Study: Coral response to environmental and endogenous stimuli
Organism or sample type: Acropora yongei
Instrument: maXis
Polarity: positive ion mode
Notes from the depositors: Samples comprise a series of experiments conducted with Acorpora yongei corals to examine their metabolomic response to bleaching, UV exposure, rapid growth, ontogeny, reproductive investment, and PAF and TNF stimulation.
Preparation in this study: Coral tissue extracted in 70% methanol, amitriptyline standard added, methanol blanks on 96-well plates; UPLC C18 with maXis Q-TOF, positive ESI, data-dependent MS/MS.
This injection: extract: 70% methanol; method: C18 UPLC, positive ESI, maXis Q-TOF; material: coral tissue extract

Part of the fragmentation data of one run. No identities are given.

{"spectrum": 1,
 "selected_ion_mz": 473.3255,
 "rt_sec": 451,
 "mzs": [107.0867, 133.1022, 149.1304, 161.1279, 200.1505, 303.2236, 341.1742, 342.1807, 344.1805, 345.1750],
 "intensities": [21, 12, 11, 14, 12, 17, 100, 30, 12, 11]}

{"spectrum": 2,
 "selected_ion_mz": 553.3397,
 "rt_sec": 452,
 "mzs": [105.0707, 121.1019, 133.1012, 145.1020, 157.1029, 171.1167, 183.1173, 197.1329, 208.1235, 211.1483],
 "intensities": [46, 43, 37, 46, 38, 51, 38, 45, 45, 100]}

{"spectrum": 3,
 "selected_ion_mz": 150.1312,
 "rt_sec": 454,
 "mzs": [91.0543, 118.0673, 119.0689, 120.0811, 121.0850, 134.0967, 135.1043, 136.1065, 148.1143, 150.1278],
 "intensities": [4, 6, 5, 28, 4, 57, 100, 10, 4, 15]}

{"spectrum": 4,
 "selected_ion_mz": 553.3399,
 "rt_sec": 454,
 "mzs": [121.0643, 143.0840, 157.1008, 171.1165, 181.0991, 211.1476, 223.1467, 237.1590, 313.1898, 553.3325],
 "intensities": [37, 47, 64, 37, 63, 100, 43, 38, 38, 52]}

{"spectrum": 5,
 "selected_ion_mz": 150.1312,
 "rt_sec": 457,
 "mzs": [91.0545, 106.0654, 107.0713, 108.0793, 120.0822, 122.0977, 134.0968, 135.1047, 136.1076, 150.1272],
 "intensities": [4, 5, 5, 4, 21, 3, 56, 100, 13, 16]}

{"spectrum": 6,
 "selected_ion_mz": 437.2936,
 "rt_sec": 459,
 "mzs": [123.0389, 138.0492, 149.0101, 200.9457, 209.0491, 286.9352, 293.9662, 298.8728, 349.1958, 403.2844],
 "intensities": [16, 16, 18, 17, 15, 23, 20, 16, 62, 100]}

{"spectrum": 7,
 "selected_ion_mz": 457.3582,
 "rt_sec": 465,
 "mzs": [243.9291, 270.9830, 274.8824, 313.2001, 313.2562, 322.8818, 328.8779, 331.2081, 331.2292, 434.2278],
 "intensities": [67, 77, 68, 74, 76, 65, 67, 100, 68, 89]}

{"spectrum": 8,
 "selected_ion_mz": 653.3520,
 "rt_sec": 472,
 "mzs": [146.0927, 173.0932, 192.1109, 332.1517, 379.3008, 549.3428, 575.3087, 592.3487, 635.3291, 636.3369],
 "intensities": [47, 43, 43, 42, 51, 54, 58, 46, 100, 66]}

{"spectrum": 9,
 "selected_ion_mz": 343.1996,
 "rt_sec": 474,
 "mzs": [95.0860, 105.0012, 119.0847, 136.0058, 139.0069, 175.0775, 184.0399, 193.0517, 229.0745, 233.1212],
 "intensities": [76, 100, 73, 72, 70, 83, 78, 93, 81, 73]}

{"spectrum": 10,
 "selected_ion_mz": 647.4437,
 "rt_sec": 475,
 "mzs": [175.1117, 263.1400, 285.1405, 327.2066, 342.3171, 343.1939, 344.1972, 361.2030, 446.9823, 578.1094],
 "intensities": [10, 13, 11, 11, 14, 100, 26, 20, 11, 10]}

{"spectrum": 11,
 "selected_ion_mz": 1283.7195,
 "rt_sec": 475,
 "mzs": [327.1779, 380.2801, 636.4747, 653.1870, 653.3417, 654.3456, 655.2690, 655.3492, 656.3800, 1080.5070],
 "intensities": [18, 13, 10, 10, 100, 66, 9, 26, 10, 10]}

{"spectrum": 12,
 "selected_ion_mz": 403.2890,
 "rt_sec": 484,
 "mzs": [179.1464, 180.1520, 184.0704, 265.1271, 307.2061, 345.2115, 359.2095, 363.2921, 385.2720, 386.2688],
 "intensities": [22, 13, 15, 13, 13, 15, 16, 19, 100, 48]}

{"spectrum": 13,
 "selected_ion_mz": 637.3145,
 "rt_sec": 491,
 "mzs": [147.1131, 337.0208, 393.0843, 525.1793, 528.8630, 581.2394, 582.2449, 583.2447, 635.4931, 637.3112],
 "intensities": [7, 14, 10, 23, 7, 100, 22, 9, 7, 40]}

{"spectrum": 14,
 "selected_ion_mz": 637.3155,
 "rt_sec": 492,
 "mzs": [237.0956, 393.0869, 525.1818, 526.1844, 567.2681, 581.2448, 582.2455, 583.2367, 583.2747, 637.3092],
 "intensities": [12, 37, 40, 27, 13, 100, 34, 16, 20, 60]}

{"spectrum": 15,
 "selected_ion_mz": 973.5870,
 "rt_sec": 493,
 "mzs": [266.1719, 334.2006, 337.1718, 337.2344, 362.9121, 600.3582, 658.2459, 659.2857, 660.2953, 661.3058],
 "intensities": [10, 12, 12, 10, 10, 11, 17, 100, 47, 15]}

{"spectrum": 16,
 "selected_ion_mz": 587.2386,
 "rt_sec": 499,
 "mzs": [203.1352, 440.3310, 482.2108, 484.2142, 511.2111, 527.2054, 543.2451, 544.2464, 545.2388, 559.2440],
 "intensities": [39, 34, 35, 40, 76, 93, 100, 86, 46, 57]}

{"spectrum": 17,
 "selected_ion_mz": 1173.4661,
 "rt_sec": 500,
 "mzs": [226.9432, 438.1829, 522.5064, 587.0649, 587.2260, 588.2249, 589.2411, 590.2168, 590.2904, 972.7427],
 "intensities": [5, 4, 4, 5, 100, 49, 15, 5, 5, 7]}

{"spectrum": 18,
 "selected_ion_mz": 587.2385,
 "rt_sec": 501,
 "mzs": [232.8944, 430.8534, 456.2239, 481.2047, 482.2268, 484.2162, 511.2182, 524.1418, 527.2083, 543.2366],
 "intensities": [32, 28, 33, 28, 32, 30, 59, 28, 74, 100]}

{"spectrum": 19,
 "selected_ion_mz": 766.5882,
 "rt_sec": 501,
 "mzs": [98.9897, 167.8393, 177.1277, 184.0748, 185.0777, 186.0710, 187.0770, 260.9441, 562.1223, 580.8333],
 "intensities": [5, 4, 5, 100, 10, 4, 4, 6, 5, 4]}

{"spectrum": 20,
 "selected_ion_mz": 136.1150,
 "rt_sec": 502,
 "mzs": [91.0581, 92.0604, 106.0651, 108.0819, 120.0827, 121.0901, 122.0891, 132.0734, 134.0971, 136.1113],
 "intensities": [20, 18, 55, 18, 82, 100, 18, 24, 49, 47]}

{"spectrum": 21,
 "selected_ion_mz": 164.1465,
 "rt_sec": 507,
 "mzs": [106.0657, 119.0671, 122.0937, 130.0682, 134.0785, 134.0977, 135.1036, 137.1109, 147.0924, 164.1483],
 "intensities": [21, 16, 14, 17, 14, 16, 100, 14, 18, 16]}

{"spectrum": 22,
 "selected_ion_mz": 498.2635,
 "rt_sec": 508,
 "mzs": [219.0500, 266.1176, 313.1452, 341.1796, 342.1841, 347.1429, 361.1607, 361.6599, 362.1594, 498.2589],
 "intensities": [31, 33, 63, 100, 25, 48, 25, 21, 19, 41]}

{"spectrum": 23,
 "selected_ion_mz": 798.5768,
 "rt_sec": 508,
 "mzs": [155.0711, 171.1175, 184.0739, 185.0743, 225.1657, 239.1801, 331.2198, 359.2654, 780.5491, 780.5989],
 "intensities": [11, 11, 100, 15, 10, 11, 19, 10, 16, 11]}

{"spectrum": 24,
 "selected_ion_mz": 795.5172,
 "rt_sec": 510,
 "mzs": [104.1091, 131.0891, 147.1183, 184.0737, 185.0807, 268.2092, 293.8295, 337.1820, 381.2866, 780.5393],
 "intensities": [17, 19, 17, 100, 16, 21, 18, 17, 17, 18]}

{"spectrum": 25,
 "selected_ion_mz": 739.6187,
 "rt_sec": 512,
 "mzs": [371.1739, 380.6544, 381.2215, 381.2979, 382.3013, 385.1874, 401.8308, 403.2603, 408.8507, 558.8059],
 "intensities": [9, 10, 7, 100, 51, 9, 8, 8, 8, 8]}

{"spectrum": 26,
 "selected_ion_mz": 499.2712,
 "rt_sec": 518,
 "mzs": [226.9500, 315.1576, 334.2408, 341.1782, 342.1845, 348.1586, 348.6549, 349.1628, 361.1615, 390.8490],
 "intensities": [73, 67, 26, 100, 46, 43, 34, 20, 27, 22]}

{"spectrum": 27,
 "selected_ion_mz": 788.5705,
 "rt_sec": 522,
 "mzs": [146.9823, 310.9308, 347.9043, 385.2441, 513.8038, 514.9052, 729.4778, 730.4255, 730.4791, 743.3159],
 "intensities": [34, 24, 23, 23, 23, 23, 100, 31, 47, 24]}

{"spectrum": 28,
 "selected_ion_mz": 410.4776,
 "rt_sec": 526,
 "mzs": [140.9641, 177.0957, 184.0765, 244.9769, 259.2395, 325.2201, 342.1747, 344.1397, 367.1625, 373.2355],
 "intensities": [100, 62, 78, 76, 44, 62, 68, 86, 45, 66]}

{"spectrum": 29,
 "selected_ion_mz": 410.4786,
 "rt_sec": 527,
 "mzs": [97.0977, 172.8074, 181.1010, 209.0662, 211.0276, 214.2505, 343.1319, 348.1862, 358.3076, 372.1629],
 "intensities": [57, 61, 71, 71, 79, 100, 88, 88, 71, 82]}

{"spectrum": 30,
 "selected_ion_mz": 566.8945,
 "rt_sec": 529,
 "mzs": [90.9806, 158.9650, 216.9283, 226.9502, 259.1748, 268.9344, 294.9425, 362.9217, 403.7668, 438.8490],
 "intensities": [14, 18, 13, 100, 13, 12, 30, 27, 15, 15]}

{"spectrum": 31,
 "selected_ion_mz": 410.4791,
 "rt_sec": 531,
 "mzs": [140.9593, 154.9795, 159.9994, 162.9455, 226.9193, 234.1835, 242.2680, 296.1507, 314.0655, 337.1312],
 "intensities": [100, 48, 47, 36, 47, 32, 42, 42, 31, 38]}

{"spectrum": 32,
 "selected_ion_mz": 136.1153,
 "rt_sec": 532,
 "mzs": [94.0588, 96.0866, 106.0650, 118.0651, 120.0807, 120.9988, 121.0885, 122.0948, 134.0986, 136.1130],
 "intensities": [23, 15, 26, 18, 29, 14, 100, 18, 16, 62]}

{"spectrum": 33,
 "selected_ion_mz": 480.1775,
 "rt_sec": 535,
 "mzs": [161.0189, 218.8871, 220.8882, 228.8826, 259.1481, 301.1964, 439.1427, 440.1460, 441.1488, 442.1473],
 "intensities": [18, 17, 24, 32, 22, 39, 100, 30, 69, 21]}

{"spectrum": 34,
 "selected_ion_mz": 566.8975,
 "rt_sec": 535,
 "mzs": [158.9673, 180.0753, 206.0914, 221.1122, 226.9521, 230.9314, 349.1733, 396.8573, 532.2166, 532.8642],
 "intensities": [15, 15, 12, 12, 100, 11, 9, 10, 10, 12]}

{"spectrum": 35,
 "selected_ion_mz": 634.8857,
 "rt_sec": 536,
 "mzs": [120.9753, 158.9639, 226.9524, 277.1837, 290.1684, 333.2122, 362.9202, 362.9505, 369.1417, 381.3002],
 "intensities": [16, 22, 100, 14, 14, 16, 13, 18, 15, 20]}

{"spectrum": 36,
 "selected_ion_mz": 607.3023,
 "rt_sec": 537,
 "mzs": [107.0830, 128.9548, 180.1069, 200.9523, 201.1834, 226.9523, 277.2133, 338.2367, 515.3878, 547.2740],
 "intensities": [29, 30, 31, 100, 40, 82, 40, 32, 32, 64]}

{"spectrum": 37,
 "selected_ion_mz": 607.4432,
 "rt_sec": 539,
 "mzs": [149.1393, 185.1285, 189.1570, 200.9529, 257.1892, 259.1971, 331.2223, 333.2456, 334.2462, 607.4381],
 "intensities": [46, 64, 49, 61, 48, 50, 76, 100, 68, 97]}

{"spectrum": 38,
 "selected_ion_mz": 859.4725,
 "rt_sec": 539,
 "mzs": [158.9632, 447.9105, 506.8543, 557.2715, 729.4597, 788.5579, 791.4701, 791.5658, 792.4727, 793.4741],
 "intensities": [13, 10, 10, 17, 17, 13, 100, 15, 38, 24]}

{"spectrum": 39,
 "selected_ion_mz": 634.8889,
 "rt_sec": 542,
 "mzs": [158.9657, 226.9480, 277.1797, 381.2837, 430.8967, 517.3748, 529.4404, 573.8563, 584.7343, 633.1415],
 "intensities": [26, 100, 16, 17, 16, 15, 16, 18, 18, 33]}

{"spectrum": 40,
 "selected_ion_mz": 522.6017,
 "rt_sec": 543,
 "mzs": [124.0859, 155.0719, 207.1067, 272.9130, 304.8597, 315.1155, 322.3279, 322.8534, 520.3731, 522.5970],
 "intensities": [13, 23, 21, 15, 16, 14, 19, 13, 13, 100]}

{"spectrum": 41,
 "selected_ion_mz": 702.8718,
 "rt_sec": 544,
 "mzs": [158.9619, 226.9514, 227.9499, 228.9545, 262.9193, 309.1488, 355.2536, 362.9189, 363.9335, 431.9088],
 "intensities": [32, 100, 15, 15, 16, 14, 15, 14, 15, 23]}

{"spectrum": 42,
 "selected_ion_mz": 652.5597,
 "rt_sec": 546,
 "mzs": [174.9498, 184.0737, 207.1755, 226.9538, 266.9588, 295.1564, 309.2127, 430.8423, 446.8259, 650.5457],
 "intensities": [68, 58, 55, 100, 69, 71, 80, 56, 59, 80]}

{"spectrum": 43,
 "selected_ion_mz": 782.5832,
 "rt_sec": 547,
 "mzs": [184.0720, 185.0772, 376.9131, 430.9279, 647.3945, 764.5496, 765.5550, 765.7142, 766.5820, 782.5862],
 "intensities": [100, 18, 8, 7, 8, 20, 18, 8, 8, 10]}

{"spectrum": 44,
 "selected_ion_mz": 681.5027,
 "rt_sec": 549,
 "mzs": [120.9674, 158.9614, 164.0121, 200.9514, 540.4802, 541.4835, 638.4480, 639.4556, 679.5587, 681.4977],
 "intensities": [31, 34, 51, 21, 100, 39, 59, 44, 24, 34]}

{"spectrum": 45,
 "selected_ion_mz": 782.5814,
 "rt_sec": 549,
 "mzs": [125.0003, 184.0753, 185.0779, 218.9235, 226.9532, 243.9312, 398.8518, 522.3382, 764.5594, 765.5543],
 "intensities": [10, 100, 20, 8, 13, 7, 8, 10, 14, 8]}

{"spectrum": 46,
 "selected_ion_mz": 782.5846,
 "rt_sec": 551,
 "mzs": [184.0747, 221.1198, 267.1721, 431.1128, 446.8993, 482.3745, 647.3373, 764.5408, 765.5509, 779.5734],
 "intensities": [100, 16, 18, 17, 16, 18, 16, 21, 17, 16]}

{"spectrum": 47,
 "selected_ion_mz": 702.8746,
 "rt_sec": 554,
 "mzs": [107.9707, 158.9624, 226.9531, 294.9422, 300.8944, 329.2469, 362.9289, 390.2760, 430.9392, 548.7808],
 "intensities": [19, 20, 100, 25, 17, 15, 41, 17, 16, 15]}

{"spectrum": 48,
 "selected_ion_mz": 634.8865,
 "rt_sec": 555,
 "mzs": [151.1322, 226.9524, 267.2097, 285.2305, 296.9032, 362.9457, 371.2103, 434.8137, 550.8060, 598.9131],
 "intensities": [17, 100, 19, 16, 16, 24, 19, 17, 18, 17]}

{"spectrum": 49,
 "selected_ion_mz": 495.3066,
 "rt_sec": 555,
 "mzs": [158.9648, 176.1498, 226.9545, 244.8786, 255.1079, 301.2051, 320.7796, 424.8041, 462.2493, 495.3022],
 "intensities": [12, 6, 6, 6, 7, 7, 6, 8, 9, 100]}

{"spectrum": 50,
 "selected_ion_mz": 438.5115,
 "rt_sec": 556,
 "mzs": [123.0441, 125.1013, 132.9928, 162.9491, 184.0253, 215.2595, 222.9093, 242.2904, 270.3209, 273.1534],
 "intensities": [53, 49, 64, 54, 62, 53, 52, 100, 63, 51]}

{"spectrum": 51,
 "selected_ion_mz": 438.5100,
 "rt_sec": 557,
 "mzs": [106.9493, 186.2264, 197.0806, 214.2515, 215.2561, 238.1175, 270.3118, 371.1749, 435.9961, 438.5038],
 "intensities": [5, 4, 4, 6, 4, 4, 4, 4, 4, 100]}

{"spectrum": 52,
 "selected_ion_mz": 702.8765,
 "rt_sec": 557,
 "mzs": [158.9595, 226.9520, 227.9644, 342.3047, 362.9292, 363.9218, 388.2098, 413.2620, 480.8129, 603.4791],
 "intensities": [17, 100, 13, 13, 14, 16, 13, 16, 13, 15]}

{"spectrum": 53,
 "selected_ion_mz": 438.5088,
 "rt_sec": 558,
 "mzs": [186.2261, 197.1222, 214.2489, 226.9559, 233.0799, 242.2815, 255.0180, 270.3139, 435.7670, 438.5028],
 "intensities": [5, 4, 9, 4, 4, 4, 4, 5, 5, 100]}

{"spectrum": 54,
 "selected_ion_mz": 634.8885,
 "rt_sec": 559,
 "mzs": [109.1044, 158.9593, 186.1229, 201.1636, 213.1674, 226.9519, 227.9541, 323.1853, 333.2408, 633.3790],
 "intensities": [13, 20, 14, 13, 14, 100, 14, 15, 21, 15]}

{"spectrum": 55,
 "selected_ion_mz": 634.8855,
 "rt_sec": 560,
 "mzs": [158.9631, 197.1271, 215.1383, 226.9511, 287.1137, 333.2366, 334.2299, 334.2559, 348.2345, 395.2981],
 "intensities": [69, 26, 21, 100, 21, 24, 22, 53, 21, 25]}

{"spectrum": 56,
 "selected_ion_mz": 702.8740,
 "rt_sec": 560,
 "mzs": [158.9654, 200.9512, 226.9500, 301.2029, 362.9470, 390.2613, 422.2412, 443.2671, 503.4177, 572.3064],
 "intensities": [37, 15, 100, 15, 19, 14, 12, 13, 13, 13]}

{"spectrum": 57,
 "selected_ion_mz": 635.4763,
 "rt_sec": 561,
 "mzs": [135.1209, 158.9652, 161.0936, 171.1181, 185.1325, 219.1530, 226.9510, 295.2127, 335.2520, 362.9167],
 "intensities": [32, 59, 21, 20, 21, 22, 100, 21, 29, 21]}

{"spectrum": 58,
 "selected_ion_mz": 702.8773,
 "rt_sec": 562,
 "mzs": [158.9687, 226.9515, 227.9545, 294.9350, 297.9409, 362.9260, 364.8735, 383.7972, 405.1879, 430.9306],
 "intensities": [19, 100, 18, 30, 19, 45, 22, 18, 18, 18]}

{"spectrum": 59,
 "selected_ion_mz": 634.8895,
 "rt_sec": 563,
 "mzs": [117.0795, 147.1162, 158.9625, 226.9507, 267.1164, 267.2074, 294.9379, 303.1608, 361.2631, 362.9339],
 "intensities": [14, 12, 20, 100, 12, 12, 20, 11, 12, 14]}

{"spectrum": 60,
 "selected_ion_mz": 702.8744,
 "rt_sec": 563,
 "mzs": [107.0845, 158.9677, 226.9517, 227.9581, 228.9520, 294.9344, 362.9280, 412.8470, 430.9135, 556.2751],
 "intensities": [13, 22, 100, 19, 17, 22, 33, 13, 13, 14]}

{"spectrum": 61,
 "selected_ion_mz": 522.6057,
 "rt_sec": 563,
 "mzs": [135.0051, 182.9455, 222.1801, 230.9313, 248.9356, 252.8983, 320.8732, 349.2042, 351.1556, 449.2957],
 "intensities": [65, 60, 100, 84, 75, 61, 58, 65, 61, 60]}

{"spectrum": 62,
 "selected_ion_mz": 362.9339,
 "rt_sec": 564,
 "mzs": [158.9666, 168.1484, 176.9709, 180.1462, 226.9486, 294.9802, 313.2439, 334.2357, 361.2387, 361.3655],
 "intensities": [100, 11, 11, 11, 52, 15, 12, 14, 11, 12]}

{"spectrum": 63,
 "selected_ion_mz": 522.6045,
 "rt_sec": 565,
 "mzs": [240.0734, 242.1531, 270.3178, 272.9146, 319.1681, 393.1760, 398.7996, 491.2746, 520.5061, 520.6105],
 "intensities": [76, 81, 74, 87, 74, 82, 100, 85, 93, 87]}

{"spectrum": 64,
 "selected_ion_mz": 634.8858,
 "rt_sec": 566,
 "mzs": [158.9633, 159.9763, 226.9515, 227.9494, 294.9333, 360.2309, 375.9420, 433.2258, 631.7639, 632.7296],
 "intensities": [46, 14, 100, 15, 13, 13, 15, 13, 13, 15]}

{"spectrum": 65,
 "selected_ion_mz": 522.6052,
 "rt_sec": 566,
 "mzs": [124.0450, 158.9635, 184.8876, 221.1488, 230.9355, 245.0415, 267.1259, 335.8781, 373.1304, 507.2823],
 "intensities": [56, 66, 58, 57, 86, 62, 65, 100, 69, 79]}

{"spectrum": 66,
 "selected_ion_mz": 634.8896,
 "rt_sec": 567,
 "mzs": [158.9661, 159.9772, 161.1347, 208.9463, 222.9324, 226.9524, 227.9620, 294.9405, 335.1984, 362.9313],
 "intensities": [29, 12, 12, 10, 9, 100, 13, 10, 10, 10]}

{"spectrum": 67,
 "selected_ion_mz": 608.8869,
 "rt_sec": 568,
 "mzs": [136.0093, 189.0893, 200.9532, 200.9815, 265.9415, 271.9974, 277.1610, 336.9280, 378.9070, 606.3633],
 "intensities": [13, 11, 100, 10, 11, 12, 12, 11, 12, 11]}

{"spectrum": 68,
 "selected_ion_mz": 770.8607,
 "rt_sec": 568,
 "mzs": [135.0055, 184.0751, 185.0738, 186.0747, 226.9493, 294.9376, 362.9280, 430.9235, 447.9082, 726.3807],
 "intensities": [17, 100, 14, 17, 91, 18, 49, 29, 17, 15]}

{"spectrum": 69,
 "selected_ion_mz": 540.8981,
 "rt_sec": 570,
 "mzs": [134.9990, 158.9667, 200.9526, 203.0704, 252.1719, 265.9770, 336.9164, 368.3843, 495.3385, 538.3663],
 "intensities": [15, 17, 100, 16, 16, 18, 15, 16, 17, 20]}

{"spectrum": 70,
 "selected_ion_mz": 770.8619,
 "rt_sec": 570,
 "mzs": [104.1074, 184.0746, 185.0844, 226.9486, 227.9578, 294.9377, 294.9709, 362.9275, 363.9271, 430.9174],
 "intensities": [17, 96, 19, 100, 23, 20, 18, 80, 21, 37]}

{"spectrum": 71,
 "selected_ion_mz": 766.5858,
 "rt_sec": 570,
 "mzs": [158.9743, 184.0734, 185.0785, 186.0767, 226.9497, 362.9146, 368.8925, 560.7501, 616.8195, 764.5264],
 "intensities": [14, 100, 14, 13, 35, 24, 12, 14, 13, 13]}

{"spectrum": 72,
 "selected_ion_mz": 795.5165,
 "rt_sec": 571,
 "mzs": [158.9757, 184.0769, 185.0745, 241.2022, 242.9300, 367.3288, 421.8562, 495.2877, 519.3027, 737.4922],
 "intensities": [24, 100, 21, 20, 18, 22, 17, 19, 20, 62]}

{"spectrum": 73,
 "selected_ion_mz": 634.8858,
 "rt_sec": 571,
 "mzs": [135.0017, 150.1284, 158.9656, 160.9787, 226.9535, 249.1514, 268.9792, 277.1646, 362.9270, 470.8037],
 "intensities": [16, 16, 30, 12, 100, 13, 13, 12, 18, 13]}

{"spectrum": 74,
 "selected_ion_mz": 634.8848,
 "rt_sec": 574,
 "mzs": [122.0365, 158.9643, 200.9570, 210.1440, 226.9506, 336.9339, 362.9308, 570.7796, 614.7834, 615.4991],
 "intensities": [11, 34, 11, 10, 100, 18, 21, 10, 10, 12]}

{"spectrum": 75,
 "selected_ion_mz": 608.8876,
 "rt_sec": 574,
 "mzs": [135.0031, 158.9739, 200.9510, 202.9906, 266.9315, 270.9855, 294.9395, 337.9319, 422.8061, 606.7566],
 "intensities": [13, 15, 100, 17, 13, 15, 17, 13, 17, 20]}

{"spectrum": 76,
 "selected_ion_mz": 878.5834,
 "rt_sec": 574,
 "mzs": [184.0733, 185.2058, 430.9186, 472.9081, 535.1652, 540.8878, 618.4503, 712.8002, 723.7878, 854.8994],
 "intensities": [100, 15, 15, 17, 17, 16, 15, 21, 17, 16]}

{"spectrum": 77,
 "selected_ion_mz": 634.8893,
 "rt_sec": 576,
 "mzs": [128.9543, 158.9652, 162.9486, 215.0663, 226.9515, 226.9902, 227.9556, 230.9400, 390.8373, 491.3167],
 "intensities": [13, 41, 12, 13, 100, 12, 14, 10, 13, 10]}

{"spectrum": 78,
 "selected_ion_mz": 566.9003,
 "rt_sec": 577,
 "mzs": [141.9634, 158.9660, 184.8952, 200.9512, 226.9518, 294.8552, 294.9304, 361.2689, 429.3105, 564.3289],
 "intensities": [11, 31, 8, 11, 100, 8, 9, 8, 9, 8]}

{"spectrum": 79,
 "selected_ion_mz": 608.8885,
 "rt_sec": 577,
 "mzs": [106.9492, 135.0023, 200.9530, 200.9860, 226.9537, 268.9428, 270.9817, 336.9272, 404.9054, 471.2427],
 "intensities": [13, 13, 100, 11, 20, 14, 20, 21, 12, 12]}

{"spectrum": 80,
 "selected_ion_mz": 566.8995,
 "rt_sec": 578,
 "mzs": [90.9752, 158.9650, 198.0871, 207.1203, 223.1044, 226.9515, 230.9334, 291.1923, 298.3058, 432.9294],
 "intensities": [11, 58, 12, 13, 12, 100, 11, 13, 12, 12]}

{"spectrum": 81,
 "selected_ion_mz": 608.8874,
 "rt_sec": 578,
 "mzs": [158.9616, 200.9518, 201.9539, 226.9490, 235.1350, 336.9217, 336.9548, 470.8442, 537.7935, 574.8529],
 "intensities": [11, 100, 19, 9, 10, 13, 13, 11, 9, 15]}

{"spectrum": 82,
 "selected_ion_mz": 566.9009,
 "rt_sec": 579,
 "mzs": [158.9650, 224.9958, 226.9532, 227.9579, 229.0168, 248.1644, 322.8663, 357.2731, 390.8480, 451.8272],
 "intensities": [29, 8, 100, 11, 7, 7, 8, 8, 8, 8]}

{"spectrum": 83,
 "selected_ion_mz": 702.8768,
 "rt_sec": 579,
 "mzs": [106.9551, 128.9743, 158.9610, 226.9528, 294.9478, 362.8621, 362.9265, 420.9139, 430.9189, 654.4462],
 "intensities": [10, 10, 10, 100, 14, 10, 22, 9, 11, 11]}

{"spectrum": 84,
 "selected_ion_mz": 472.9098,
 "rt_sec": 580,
 "mzs": [135.0031, 200.9527, 226.9501, 301.2069, 308.9096, 336.9286, 348.9113, 359.1225, 466.8794, 471.3359],
 "intensities": [22, 100, 16, 10, 11, 10, 12, 10, 10, 14]}

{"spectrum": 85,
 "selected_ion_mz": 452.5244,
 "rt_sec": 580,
 "mzs": [135.0009, 190.0913, 193.0856, 226.9704, 242.2744, 252.8641, 413.2566, 445.2562, 446.9376, 452.5204],
 "intensities": [15, 17, 8, 16, 12, 8, 9, 10, 7, 100]}

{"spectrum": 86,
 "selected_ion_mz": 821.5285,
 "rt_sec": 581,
 "mzs": [184.0590, 226.9453, 242.9279, 407.3620, 430.9132, 519.2902, 571.3448, 575.8633, 818.6281, 819.5916],
 "intensities": [56, 100, 55, 54, 50, 51, 55, 52, 75, 86]}

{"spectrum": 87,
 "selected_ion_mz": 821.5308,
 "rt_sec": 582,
 "mzs": [158.9700, 226.9541, 343.8847, 446.8994, 510.8580, 520.3051, 616.8133, 698.7473, 760.5226, 818.5713],
 "intensities": [84, 100, 71, 71, 80, 87, 72, 86, 100, 70]}

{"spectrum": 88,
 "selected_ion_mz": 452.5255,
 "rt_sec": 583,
 "mzs": [160.9877, 216.2521, 226.1884, 235.1347, 241.2654, 242.2866, 265.9634, 322.8726, 323.9470, 390.8477],
 "intensities": [100, 66, 64, 79, 79, 64, 72, 67, 70, 66]}

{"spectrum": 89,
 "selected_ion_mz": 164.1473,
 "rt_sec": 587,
 "mzs": [107.0686, 120.0832, 134.0972, 135.1061, 136.0714, 136.0876, 136.1113, 146.1022, 148.1107, 149.1201],
 "intensities": [14, 19, 100, 94, 14, 13, 16, 12, 14, 24]}

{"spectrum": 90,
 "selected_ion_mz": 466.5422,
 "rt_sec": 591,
 "mzs": [129.9888, 158.9590, 193.0690, 200.9600, 307.6760, 333.1747, 344.7565, 379.2691, 385.1637, 464.5172],
 "intensities": [100, 45, 52, 48, 50, 45, 49, 46, 47, 55]}

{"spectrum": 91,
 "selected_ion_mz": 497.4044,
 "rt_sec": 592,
 "mzs": [90.9943, 158.9650, 159.9687, 226.9512, 227.9599, 256.0646, 369.1793, 412.9256, 434.8907, 495.5638],
 "intensities": [8, 100, 16, 59, 17, 10, 9, 9, 9, 9]}

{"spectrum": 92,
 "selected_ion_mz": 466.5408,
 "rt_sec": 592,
 "mzs": [129.0536, 158.9691, 215.2558, 227.9553, 231.8631, 262.9348, 270.3192, 270.9203, 378.3170, 392.1915],
 "intensities": [67, 78, 76, 64, 76, 75, 100, 67, 72, 66]}

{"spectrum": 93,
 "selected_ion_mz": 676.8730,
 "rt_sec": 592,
 "mzs": [135.0083, 200.9513, 207.1663, 226.9482, 270.9751, 308.0153, 320.8593, 336.9294, 378.9229, 674.7847],
 "intensities": [16, 100, 14, 35, 23, 14, 13, 38, 14, 15]}

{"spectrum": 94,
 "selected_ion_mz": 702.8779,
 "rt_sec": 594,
 "mzs": [135.0059, 158.9675, 226.9520, 227.9514, 270.9666, 294.9403, 362.9290, 431.9125, 477.3890, 625.8892],
 "intensities": [8, 12, 100, 10, 7, 15, 33, 8, 7, 7]}

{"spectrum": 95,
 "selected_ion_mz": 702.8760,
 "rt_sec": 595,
 "mzs": [90.9789, 158.9644, 206.1216, 226.9511, 227.9570, 268.9578, 294.9393, 362.9273, 420.2075, 466.5314],
 "intensities": [10, 27, 11, 100, 11, 12, 21, 40, 10, 18]}

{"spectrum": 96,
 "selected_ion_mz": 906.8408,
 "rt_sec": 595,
 "mzs": [226.9474, 244.9767, 294.9532, 362.9301, 430.8236, 430.9121, 498.9048, 566.9074, 678.8682, 837.3646],
 "intensities": [25, 21, 18, 59, 18, 100, 39, 29, 16, 19]}

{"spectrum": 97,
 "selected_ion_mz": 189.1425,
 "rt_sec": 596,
 "mzs": [106.9045, 119.0717, 131.0578, 134.0974, 135.1006, 149.1238, 150.1180, 159.0930, 173.0802, 189.1451],
 "intensities": [15, 14, 14, 100, 17, 27, 13, 32, 16, 14]}

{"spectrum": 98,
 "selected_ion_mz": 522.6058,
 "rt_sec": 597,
 "mzs": [98.1008, 185.8895, 289.1654, 294.2743, 301.8918, 389.2923, 488.2640, 500.8331, 520.3130, 522.5980],
 "intensities": [15, 14, 16, 15, 13, 15, 14, 15, 17, 100]}

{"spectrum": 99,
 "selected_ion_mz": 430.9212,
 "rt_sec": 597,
 "mzs": [139.0413, 158.9669, 159.0028, 169.0751, 172.1137, 226.9533, 228.9613, 268.1609, 311.2976, 384.1595],
 "intensities": [12, 100, 18, 13, 17, 48, 12, 13, 18, 19]}

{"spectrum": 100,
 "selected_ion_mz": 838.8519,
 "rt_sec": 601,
 "mzs": [158.9671, 200.9461, 226.9516, 286.9426, 294.9349, 362.9263, 430.9155, 432.9297, 432.9918, 498.9146],
 "intensities": [44, 18, 80, 17, 20, 79, 100, 20, 20, 23]}

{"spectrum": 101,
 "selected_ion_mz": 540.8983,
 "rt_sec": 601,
 "mzs": [123.0436, 129.9826, 130.9847, 135.0042, 158.9649, 181.0909, 200.9525, 230.9336, 335.1542, 539.3234],
 "intensities": [11, 16, 13, 40, 19, 11, 100, 11, 12, 12]}

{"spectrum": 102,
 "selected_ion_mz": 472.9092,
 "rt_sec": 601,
 "mzs": [130.9984, 135.0021, 140.9548, 200.9539, 270.9745, 336.9309, 397.2167, 407.3593, 470.7625, 471.4018],
 "intensities": [18, 35, 19, 100, 28, 16, 17, 16, 16, 16]}

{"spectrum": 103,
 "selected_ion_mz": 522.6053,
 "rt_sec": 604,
 "mzs": [200.9511, 226.9470, 235.1294, 252.8838, 263.1190, 331.9054, 371.1708, 385.1804, 455.0407, 519.6189],
 "intensities": [51, 100, 51, 47, 40, 39, 46, 56, 34, 45]}

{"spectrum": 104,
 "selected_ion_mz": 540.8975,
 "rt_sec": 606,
 "mzs": [158.9620, 163.9327, 200.9519, 201.9565, 226.9530, 265.9630, 270.9884, 299.2239, 538.3928, 539.3168],
 "intensities": [56, 18, 100, 17, 38, 22, 18, 20, 18, 20]}

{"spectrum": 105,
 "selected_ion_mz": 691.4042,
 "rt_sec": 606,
 "mzs": [140.9616, 158.9611, 200.9540, 216.9250, 226.9550, 265.9601, 298.9094, 408.8983, 466.5151, 691.3999],
 "intensities": [21, 20, 20, 22, 50, 18, 19, 22, 24, 100]}

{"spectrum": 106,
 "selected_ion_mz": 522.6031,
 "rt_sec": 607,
 "mzs": [166.0878, 184.8918, 200.9485, 228.9594, 260.0988, 270.3041, 282.0211, 332.1798, 433.3056, 478.5226],
 "intensities": [85, 82, 100, 82, 85, 94, 97, 87, 81, 82]}

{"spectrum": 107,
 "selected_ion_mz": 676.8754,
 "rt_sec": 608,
 "mzs": [162.0447, 200.9003, 200.9512, 226.9521, 268.9345, 269.9865, 324.9251, 336.9240, 379.9081, 404.9059],
 "intensities": [13, 14, 100, 22, 12, 13, 13, 43, 17, 21]}

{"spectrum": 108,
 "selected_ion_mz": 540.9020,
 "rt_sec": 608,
 "mzs": [158.9653, 200.9477, 202.9903, 225.0700, 226.9512, 249.0142, 270.9748, 270.9811, 363.8325, 475.2971],
 "intensities": [31, 100, 12, 13, 14, 13, 13, 13, 12, 12]}

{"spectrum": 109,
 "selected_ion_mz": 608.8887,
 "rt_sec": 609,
 "mzs": [158.9662, 159.9646, 200.9516, 202.9598, 226.9521, 265.9660, 336.9283, 408.2314, 554.3683, 605.8904],
 "intensities": [19, 12, 100, 11, 16, 16, 36, 11, 12, 10]}

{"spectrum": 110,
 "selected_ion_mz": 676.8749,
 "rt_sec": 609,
 "mzs": [132.9876, 200.9525, 202.9541, 226.9527, 266.9547, 270.9810, 336.9217, 381.3110, 466.5617, 574.8484],
 "intensities": [20, 100, 20, 64, 22, 22, 92, 21, 24, 20]}

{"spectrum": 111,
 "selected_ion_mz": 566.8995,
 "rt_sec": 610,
 "mzs": [90.9789, 156.9404, 158.9645, 218.9176, 226.9509, 227.9557, 282.2748, 295.9419, 563.3109, 565.3454],
 "intensities": [8, 7, 38, 7, 100, 20, 6, 7, 6, 10]}

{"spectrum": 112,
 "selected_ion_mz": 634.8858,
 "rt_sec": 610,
 "mzs": [158.9637, 215.1472, 226.9501, 228.9552, 294.9368, 362.9235, 430.9269, 446.8826, 524.0452, 574.9238],
 "intensities": [22, 5, 100, 9, 9, 12, 4, 5, 4, 6]}

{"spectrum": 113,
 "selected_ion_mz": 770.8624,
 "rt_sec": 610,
 "mzs": [158.9630, 184.0766, 226.9532, 294.9376, 362.9261, 363.9279, 404.2715, 430.9139, 431.9415, 491.2664],
 "intensities": [24, 37, 100, 22, 62, 11, 11, 45, 14, 11]}

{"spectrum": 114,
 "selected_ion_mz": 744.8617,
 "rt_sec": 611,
 "mzs": [226.9502, 270.9710, 336.9232, 404.9108, 404.9441, 430.8990, 466.5269, 472.8999, 540.8803, 608.8879],
 "intensities": [48, 26, 59, 35, 35, 20, 26, 100, 29, 19]}

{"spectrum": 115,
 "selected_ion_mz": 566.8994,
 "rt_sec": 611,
 "mzs": [158.9653, 160.9723, 226.9508, 227.9530, 228.9484, 229.9992, 281.2826, 301.8918, 371.1537, 449.6629],
 "intensities": [50, 6, 100, 11, 6, 7, 9, 5, 6, 9]}

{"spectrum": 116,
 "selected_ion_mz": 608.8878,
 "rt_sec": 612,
 "mzs": [129.9931, 135.0047, 158.9639, 197.9802, 200.9525, 226.9514, 228.9455, 265.9679, 270.9803, 379.9120],
 "intensities": [11, 16, 18, 12, 100, 30, 12, 15, 19, 11]}

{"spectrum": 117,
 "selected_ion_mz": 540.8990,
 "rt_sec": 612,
 "mzs": [90.9807, 121.0972, 135.0044, 200.9512, 226.9503, 268.9377, 269.9505, 271.1650, 336.9244, 539.3419],
 "intensities": [9, 12, 26, 100, 15, 9, 11, 9, 11, 10]}

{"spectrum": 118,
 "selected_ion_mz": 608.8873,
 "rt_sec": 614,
 "mzs": [129.9946, 158.9667, 197.9755, 200.9532, 226.9562, 268.9416, 270.9732, 336.9219, 472.3492, 488.8317],
 "intensities": [14, 21, 19, 100, 24, 15, 22, 26, 21, 13]}
